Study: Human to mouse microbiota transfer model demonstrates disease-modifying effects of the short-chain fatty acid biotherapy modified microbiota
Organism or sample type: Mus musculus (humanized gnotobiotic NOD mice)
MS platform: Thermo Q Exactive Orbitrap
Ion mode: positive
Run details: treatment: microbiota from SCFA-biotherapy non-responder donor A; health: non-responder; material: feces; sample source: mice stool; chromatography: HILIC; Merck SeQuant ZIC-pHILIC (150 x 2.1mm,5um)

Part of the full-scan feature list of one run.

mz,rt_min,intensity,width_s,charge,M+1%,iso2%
224.1286,5.22,1.4e6,31,-,-,-
269.1750,5.23,4.2e6,24,-,-,-
377.1705,5.23,3.4e6,27,1,36,-
256.1182,5.23,3.1e6,119,-,-,-
362.1236,5.23,2.7e6,85,-,-,-
208.0974,5.23,1.7e6,64,-,-,-
365.1715,5.23,1.5e6,35,-,-,-
352.1761,5.23,1.3e6,13,-,-,-
276.1811,5.23,1.3e6,23,-,-,-
329.1149,5.23,1.0e6,61,-,-,-
237.1238,5.25,2.0e6,61,-,-,-
240.0694,5.25,1.9e6,19,-,-,-
381.1175,5.25,1.8e6,29,-,-,-
363.1555,5.25,1.6e6,40,-,-,-
435.1809,5.25,1.4e6,19,-,-,-
198.1131,5.25,1.3e6,49,-,-,-
451.1789,5.25,1.3e6,48,-,-,-
186.1131,5.25,1.3e6,75,-,-,-
405.1670,5.25,1.2e6,23,-,-,-
253.1436,5.25,1.0e6,35,-,-,-
290.1024,5.25,1.0e6,12,-,-,-
324.1582,5.26,3.0e6,21,-,-,-
353.1711,5.26,2.4e6,29,-,-,-
269.1137,5.26,2.2e6,26,-,-,-
297.1815,5.26,2.0e6,25,-,-,-
278.1966,5.26,1.8e6,15,-,-,-
348.1449,5.26,1.5e6,25,-,-,-
254.1142,5.26,1.4e6,60,-,-,-
392.1339,5.26,1.3e6,17,-,-,-
259.1294,5.26,1.2e6,11,-,-,-
338.1742,5.26,1.2e6,15,-,-,-
301.1769,5.26,1.1e6,42,-,-,-
365.1430,5.26,1.0e6,22,-,-,-
288.1232,5.26,1.0e6,13,-,-,-
311.1606,5.28,3.4e6,28,-,-,-
210.1130,5.28,3.0e6,25,-,-,-
448.1612,5.28,1.3e6,26,-,-,-
295.1659,5.29,3.9e6,44,-,-,-
217.1550,5.29,3.9e6,23,-,-,-
327.1555,5.29,2.6e6,43,-,-,-
243.1342,5.29,2.3e6,26,-,-,-
367.1506,5.29,2.0e6,22,-,-,-
308.1489,5.29,1.7e6,77,-,-,-
206.0837,5.29,1.5e6,29,-,-,-
304.1185,5.29,1.4e6,44,-,-,-
302.1232,5.29,1.4e6,59,-,-,-
274.1076,5.29,1.3e6,62,-,-,-
309.1578,5.29,1.3e6,25,-,-,-
414.1558,5.29,1.3e6,11,-,-,-
273.1237,5.29,1.2e6,22,-,-,-
284.2956,5.29,1.2e6,40,-,-,-
403.1860,5.29,1.1e6,14,-,-,-
299.1268,5.29,1.0e6,14,-,-,-
188.1286,5.31,2.9e6,45,-,-,-
364.1382,5.31,2.5e6,89,-,-,-
349.1748,5.31,1.0e6,12,-,-,-
438.1769,5.31,1.0e6,21,-,-,-
624.4474,5.32,3.6e6,65,-,-,-
394.1499,5.32,1.7e6,67,-,-,-
286.1283,5.32,1.5e6,13,-,-,-
304.1880,5.32,1.3e6,40,-,-,-
344.1131,5.32,1.1e6,28,-,-,-
440.3611,5.32,1.0e6,60,-,-,-
345.1452,5.32,1.0e6,64,-,-,-
424.3663,5.32,1.0e6,77,-,-,-
330.1547,5.34,1.2e6,87,-,-,-
411.1776,5.34,1.1e6,13,-,-,-
483.3338,5.35,1.3e6,44,-,-,-
443.3805,5.35,1.3e6,48,-,-,-
171.0656,5.35,1.1e6,27,-,-,-
432.2180,5.35,1.1e6,35,-,-,-
369.1753,5.35,1.1e6,17,-,-,-
357.3005,5.37,1.3e6,35,-,-,-
360.1652,5.37,1.1e6,23,-,-,-
180.1024,5.37,1.1e6,56,-,-,-
350.1228,5.38,2.3e6,70,-,-,-
625.4512,5.38,1.9e6,46,-,-,-
312.1584,5.38,1.2e6,45,-,-,-
356.1705,5.38,1.1e6,80,-,-,-
423.3626,5.40,2.7e6,63,-,-,-
439.3576,5.40,2.5e6,74,-,-,-
323.1367,5.40,1.2e6,9,-,-,-
144.9825,5.41,1.2e6,24,-,-,-
306.1920,5.41,1.0e6,5,-,-,-
455.3526,5.44,2.0e6,53,1,37,-
265.0974,5.44,1.3e6,28,-,-,-
300.2902,5.44,1.2e6,35,-,-,-
471.3487,5.44,1.0e6,40,-,-,-
379.1027,5.46,1.5e6,51,-,-,-
235.1697,5.47,3.9e6,53,-,-,-
138.0916,5.47,1.8e6,55,-,-,-
473.3633,5.47,1.5e6,48,-,-,-
362.2540,5.47,1.1e6,25,-,-,-
285.1458,5.49,1.3e6,48,-,-,-
392.1347,5.49,1.1e6,5,-,-,-
264.1234,5.50,1.4e6,80,-,-,-
377.2670,5.50,1.2e6,32,-,-,-
121.0649,5.52,3.5e6,86,-,-,-
352.1750,5.55,1.1e6,61,-,-,-
223.1696,5.56,2.4e6,39,-,-,-
405.1666,5.56,1.1e6,48,-,-,-
541.2662,5.58,1.3e6,11,-,-,-
193.1229,5.61,3.7e6,55,1,17,-
254.1838,5.61,1.3e6,39,-,-,-
133.1015,5.61,1.1e6,75,-,-,-
344.1698,5.61,1.0e6,23,-,-,-
246.1704,5.63,3.0e6,61,-,-,-
338.1732,5.63,1.3e6,6,-,-,-
225.1235,5.64,3.3e6,76,-,-,-
402.2114,5.64,2.2e6,42,-,-,-
316.1545,5.64,1.4e6,47,-,-,-
420.1664,5.64,1.2e6,48,-,-,-
326.1231,5.66,2.0e6,113,-,-,-
250.1078,5.66,1.6e6,75,-,-,-
383.1823,5.66,1.1e6,17,-,-,-
278.1019,5.67,2.1e6,72,-,-,-
337.1402,5.67,1.8e6,60,-,-,-
170.0815,5.67,1.7e6,98,-,-,-
369.1669,5.67,1.5e6,19,-,-,-
556.2991,5.67,1.2e6,18,-,-,-
284.1485,5.67,1.1e6,42,-,-,-
240.1235,5.69,3.5e6,84,-,-,-
292.1177,5.69,2.9e6,72,-,-,-
271.1907,5.69,2.8e6,35,-,-,-
340.1382,5.69,2.7e6,75,-,-,-
282.1328,5.69,2.4e6,80,-,-,-
328.1385,5.69,2.0e6,53,-,-,-
378.1187,5.69,1.5e6,43,-,-,-
266.1389,5.69,1.1e6,78,-,-,-
302.1031,5.69,1.0e6,41,-,-,-
255.0865,5.70,4.9e6,83,-,-,-
265.1186,5.70,2.4e6,86,-,-,-
273.0750,5.70,2.2e6,23,-,-,-
316.1388,5.70,1.8e6,89,-,-,-
338.1602,5.70,1.5e6,47,-,-,-
306.0976,5.70,1.1e6,66,-,-,-
258.1339,5.72,3.3e6,69,-,-,-
326.1586,5.72,3.1e6,103,-,-,-
228.0871,5.72,1.7e6,51,-,-,-
368.1706,5.72,1.5e6,43,-,-,-
327.1075,5.72,1.5e6,32,-,-,-
345.1175,5.72,1.4e6,65,-,-,-
324.1078,5.72,1.4e6,55,-,-,-
356.1339,5.72,1.3e6,80,-,-,-
358.1493,5.72,1.2e6,59,-,-,-
410.1827,5.72,1.1e6,48,-,-,-
344.1329,5.72,1.1e6,46,-,-,-
392.1342,5.72,1.0e6,34,-,-,-
352.1384,5.73,4.4e6,86,-,-,-
116.0708,5.73,1.8e6,85,-,-,-
304.1393,5.73,1.5e6,81,-,-,-
111.0443,5.73,1.4e6,79,-,-,-
254.1388,5.73,1.1e6,75,-,-,-
300.1578,5.73,1.0e6,7,-,-,-
248.1033,5.73,1.0e6,48,-,-,-
338.1219,5.75,3.8e6,64,-,-,-
194.0817,5.75,2.3e6,83,-,-,-
458.3718,5.75,2.2e6,56,-,-,-
264.0868,5.75,1.3e6,43,-,-,-
380.1721,5.75,1.2e6,41,-,-,-
226.1079,5.76,2.9e6,120,-,-,-
280.1174,5.76,2.5e6,108,-,-,-
354.1543,5.76,2.3e6,76,-,-,-
459.3833,5.76,1.9e6,62,-,-,-
558.4527,5.76,1.4e6,31,-,-,-
262.1653,5.78,2.6e6,54,-,-,-
216.1235,5.78,2.0e6,49,-,-,-
339.1554,5.78,1.9e6,85,-,-,-
332.1503,5.78,1.2e6,7,-,-,-
357.1663,5.78,1.1e6,49,-,-,-
263.1028,5.79,2.1e6,61,-,-,-
171.1131,5.79,1.9e6,86,-,-,-
226.1191,5.79,1.9e6,51,-,-,-
396.1658,5.79,1.6e6,48,-,-,-
198.0767,5.79,1.6e6,49,-,-,-
473.2140,5.79,1.3e6,33,-,-,-
254.1504,5.79,1.1e6,57,-,-,-
399.1901,5.79,1.0e6,5,-,-,-
374.1436,5.79,1.0e6,16,-,-,-
281.1143,5.79,9.9e5,49,-,-,-
309.0864,5.81,4.8e6,34,-,-,-
417.2028,5.81,3.3e6,88,-,-,-
233.1498,5.81,2.8e6,57,-,-,-
408.1653,5.81,2.6e6,66,-,-,-
252.1232,5.81,2.0e6,81,-,-,-
284.1118,5.81,2.0e6,66,-,-,-
255.1341,5.81,1.8e6,75,-,-,-
271.1298,5.81,1.7e6,31,-,-,-
379.1516,5.81,1.3e6,65,-,-,-
424.1606,5.81,1.3e6,23,-,-,-
353.1421,5.81,1.2e6,11,-,-,-
422.1454,5.81,1.1e6,7,-,-,-
325.0919,5.82,2.5e6,71,-,-,-
262.1075,5.82,1.3e6,68,-,-,-
284.1256,5.82,1.3e6,60,-,-,-
428.1560,5.82,1.1e6,39,-,-,-
100.0681,5.82,1.0e6,10,-,-,-
310.1282,5.84,3.8e6,111,-,-,-
192.1388,5.84,1.2e6,119,-,-,-
229.1187,5.84,1.1e6,72,-,-,-
199.1083,5.85,1.2e6,114,-,-,-
100.0824,5.87,1.2e6,6,-,-,-
271.1124,5.88,1.8e6,15,-,-,-
296.1491,5.88,1.5e6,51,-,-,-
231.0868,5.88,1.1e6,74,-,-,-
273.0857,5.90,3.0e6,59,-,-,-
307.1293,5.90,1.2e6,92,-,-,-
276.0871,5.90,1.0e6,94,-,-,-
342.1541,5.91,4.9e6,87,-,-,-
266.1024,5.91,2.9e6,95,-,-,-
298.1456,5.91,1.1e6,14,-,-,-
184.0610,5.93,2.8e6,61,-,-,-
397.1133,5.93,2.4e6,74,1,23,-
295.1292,5.93,1.9e6,27,-,-,-
319.1279,5.93,1.4e6,65,-,-,-
468.1873,5.93,1.2e6,53,-,-,-
253.1186,5.93,1.2e6,53,-,-,-
305.1499,5.93,1.0e6,38,-,-,-
248.1137,5.93,1.0e6,55,-,-,-
260.1611,5.94,1.5e6,41,-,-,-
398.1445,5.94,1.4e6,40,-,-,-
310.0913,5.94,1.3e6,46,-,-,-
213.1239,5.94,9.9e5,65,-,-,-
224.1035,5.96,4.7e6,58,-,-,-
370.1493,5.96,2.3e6,99,-,-,-
184.0974,5.96,1.7e6,90,-,-,-
355.1513,5.96,1.3e6,59,-,-,-
246.0978,5.96,1.1e6,45,-,-,-
396.1288,5.97,1.3e6,19,-,-,-
398.1821,5.97,1.2e6,24,-,-,-
649.9520,5.97,1.1e6,67,-,-,-
294.0969,5.99,3.3e6,95,-,-,-
298.1280,5.99,2.4e6,94,-,-,-
314.1229,5.99,1.9e6,85,-,-,-
320.1124,5.99,1.9e6,28,-,-,-
144.1022,5.99,1.3e6,57,-,-,-
343.1576,5.99,1.2e6,25,-,-,-
171.0656,5.99,1.2e6,28,-,-,-
365.1436,5.99,1.2e6,43,-,-,-
372.1651,5.99,1.1e6,36,-,-,-
192.0690,5.99,1.0e6,43,-,-,-
368.1338,6.00,1.6e6,81,-,-,-
222.0767,6.02,2.3e6,85,-,-,-
274.1291,6.02,1.6e6,44,-,-,-
418.2055,6.02,1.3e6,54,-,-,-
238.1289,6.02,1.3e6,82,-,-,-
166.0867,6.02,1.3e6,49,-,-,-
183.0657,6.02,1.3e6,66,-,-,-
332.1134,6.02,1.1e6,84,-,-,-
318.1545,6.02,1.1e6,37,-,-,-
248.0921,6.03,4.0e6,48,-,-,-
196.0974,6.03,3.1e6,58,-,-,-
294.1325,6.03,2.2e6,50,-,-,-
224.0923,6.03,2.0e6,82,-,-,-
270.1337,6.03,1.8e6,78,-,-,-
211.1082,6.03,1.5e6,66,-,-,-
278.1248,6.03,1.1e6,57,-,-,-
234.1341,6.03,1.1e6,62,-,-,-
100.0687,6.03,1.0e6,15,-,-,-
186.0766,6.05,3.6e6,47,-,-,-
296.1129,6.05,3.4e6,111,-,-,-
300.1436,6.05,2.2e6,50,-,-,-
174.0765,6.05,2.1e6,100,-,-,-
315.1558,6.05,1.4e6,19,-,-,-
129.0548,6.05,1.3e6,24,-,-,-
360.1654,6.05,1.3e6,27,-,-,-
336.1077,6.05,1.2e6,53,-,-,-
291.1341,6.05,1.2e6,18,-,-,-
256.1298,6.05,1.1e6,41,-,-,-
231.1344,6.05,1.1e6,16,-,-,-
236.0924,6.06,3.0e6,62,-,-,-
308.1119,6.06,2.6e6,55,-,-,-
241.0706,6.06,2.5e6,78,-,-,-
190.1079,6.06,2.0e6,77,-,-,-
309.1441,6.06,1.9e6,68,-,-,-
130.0865,6.06,1.9e6,50,-,-,-
156.0658,6.06,1.7e6,69,-,-,-
325.1547,6.06,1.7e6,61,-,-,-
241.1185,6.06,1.5e6,73,-,-,-
314.1598,6.06,1.3e6,82,-,-,-
258.0976,6.08,1.3e6,75,-,-,-
272.0641,6.09,4.3e6,83,-,-,-
257.0817,6.09,2.5e6,61,-,-,-
324.1437,6.11,3.1e6,89,-,-,-
282.0971,6.11,1.6e6,67,-,-,-
152.0710,6.11,1.2e6,81,-,-,-
232.1184,6.15,1.6e6,46,-,-,-
281.1499,6.17,3.8e6,88,-,-,-
283.1416,6.17,3.7e6,55,-,-,-
238.1080,6.17,2.5e6,120,-,-,-
268.0821,6.19,1.1e6,32,-,-,-
239.1028,6.19,1.0e6,54,-,-,-
267.1344,6.20,3.6e6,85,-,-,-
100.0685,6.20,1.2e6,17,-,-,-
342.1186,6.20,1.2e6,9,-,-,-
324.1592,6.22,1.3e6,8,-,-,-
220.1186,6.22,1.2e6,83,-,-,-
201.0764,6.23,1.6e6,57,-,-,-
234.0769,6.23,1.4e6,109,-,-,-
351.1686,6.23,1.4e6,23,-,-,-
216.0872,6.23,1.0e6,99,-,-,-
285.0760,6.25,4.3e6,59,1,20,-
165.0550,6.25,1.5e6,61,-,-,-
276.1450,6.25,1.2e6,26,-,-,-
271.0317,6.25,1.1e6,7,-,-,-
564.1413,6.26,1.2e6,29,-,-,-
237.0761,6.28,1.1e6,66,-,-,-
176.0922,6.28,1.1e6,74,-,-,-
384.1783,6.29,1.2e6,19,-,-,-
213.0985,6.29,1.0e6,61,-,-,-
309.0376,6.31,2.9e6,83,-,-,-
225.0764,6.31,2.8e6,66,-,-,-
285.1572,6.31,2.4e6,47,-,-,-
100.0859,6.31,1.6e6,13,-,-,-
286.1416,6.31,1.4e6,81,-,-,-
237.0872,6.31,1.3e6,63,-,-,-
128.0708,6.31,1.3e6,50,-,-,-
207.0658,6.31,1.1e6,61,-,-,-
243.0869,6.32,4.2e6,108,-,-,-
256.0691,6.32,1.1e6,52,-,-,-
254.0746,6.34,1.1e6,89,-,-,-
563.1376,6.35,4.6e6,30,-,-,-
141.1138,6.35,1.3e6,63,-,-,-
158.0815,6.37,4.5e6,81,-,-,-
294.0669,6.38,4.4e6,70,-,-,-
140.0709,6.38,1.8e6,62,-,-,-
168.1234,6.38,1.1e6,22,-,-,-
269.1252,6.38,1.1e6,32,-,-,-
262.1294,6.41,1.3e6,43,-,-,-
235.0604,6.44,2.2e6,67,-,-,-
322.1444,6.44,1.3e6,47,-,-,-
100.0713,6.46,2.4e6,7,-,-,-
100.0827,6.47,1.3e6,12,-,-,-
130.1593,6.47,1.3e6,63,-,-,-
334.0900,6.47,1.1e6,79,-,-,-
271.1127,6.47,1.0e6,10,-,-,-
100.0690,6.54,1.2e6,15,-,-,-
440.2777,6.55,2.1e6,38,-,-,-
100.0869,6.55,1.5e6,7,-,-,-
454.2940,6.58,1.1e6,59,-,-,-
231.1708,6.61,1.4e6,17,-,-,-
195.1232,6.72,2.5e6,6,-,-,-
210.0766,6.73,1.7e6,15,-,-,-
240.0694,6.73,1.0e6,7,-,-,-
134.0814,6.76,1.9e6,95,-,-,-
269.1130,6.76,1.9e6,7,-,-,-
281.0917,6.78,2.1e6,28,-,-,-
271.0511,6.84,1.0e6,17,-,-,-
100.0813,6.86,1.5e6,15,-,-,-
168.1235,6.86,1.3e6,17,-,-,-
151.0968,6.87,2.7e6,22,-,-,-
100.0785,6.87,1.9e6,14,-,-,-
100.0688,6.92,1.2e6,26,-,-,-
276.1960,6.95,1.7e6,59,1,22,-
450.1622,6.98,1.0e6,15,-,-,-
100.0872,7.00,1.1e6,18,-,-,-
100.0648,7.01,1.5e6,7,-,-,-
100.0836,7.03,1.0e6,28,-,-,-
295.0807,7.04,1.3e6,53,-,-,-
103.0867,7.26,1.2e6,6,-,-,-
119.0817,7.26,1.1e6,6,-,-,-
518.3489,7.36,1.7e6,21,-,-,-
520.3649,7.42,1.1e6,8,-,-,-
144.9825,7.46,3.6e6,18,-,-,-
146.9807,7.46,1.6e6,21,-,-,-
195.1233,7.47,9.9e5,13,-,-,-
630.2989,7.50,1.1e6,6,-,-,-
362.2544,7.52,2.6e6,6,1,24,-
292.2123,7.52,1.4e6,5,-,-,-
395.1609,7.52,1.3e6,14,-,-,-
355.2638,7.52,1.2e6,7,-,-,-
945.5055,7.53,3.9e6,8,1,43,18
351.1550,7.53,2.9e6,13,-,-,-
510.3269,7.53,1.5e6,5,-,-,-
302.2082,7.53,1.1e6,4,-,-,-
245.1865,7.55,2.0e6,7,-,-,-
217.1553,7.55,1.7e6,12,-,-,-
293.2121,7.55,1.2e6,6,-,-,-
255.0657,7.56,4.7e6,7,-,-,-
239.1396,7.56,3.4e6,12,-,-,-
524.3723,7.56,3.0e6,8,1,40,-
325.1549,7.56,2.8e6,5,-,-,-
520.3392,7.58,2.7e6,5,-,-,-
701.4942,7.58,2.7e6,8,-,-,-
522.3558,7.58,2.4e6,6,-,-,-
453.8462,7.58,1.2e6,9,-,-,-
482.3252,7.58,1.1e6,8,-,-,-
281.0923,7.59,4.5e6,6,-,-,-
395.0980,7.59,2.6e6,11,-,-,-
355.1868,7.59,1.8e6,14,-,-,-
320.1628,7.59,1.6e6,6,-,-,-
437.1928,7.59,1.2e6,29,-,-,-
452.1562,7.59,1.1e6,5,-,-,-
340.1380,7.61,4.7e6,30,-,-,-
279.1345,7.61,3.1e6,24,-,-,-
302.3057,7.61,2.9e6,5,-,-,-
366.1557,7.61,2.8e6,9,-,-,-
396.1660,7.61,2.8e6,5,-,-,-
431.2175,7.61,2.6e6,8,-,-,-
398.1817,7.61,2.4e6,5,-,-,-
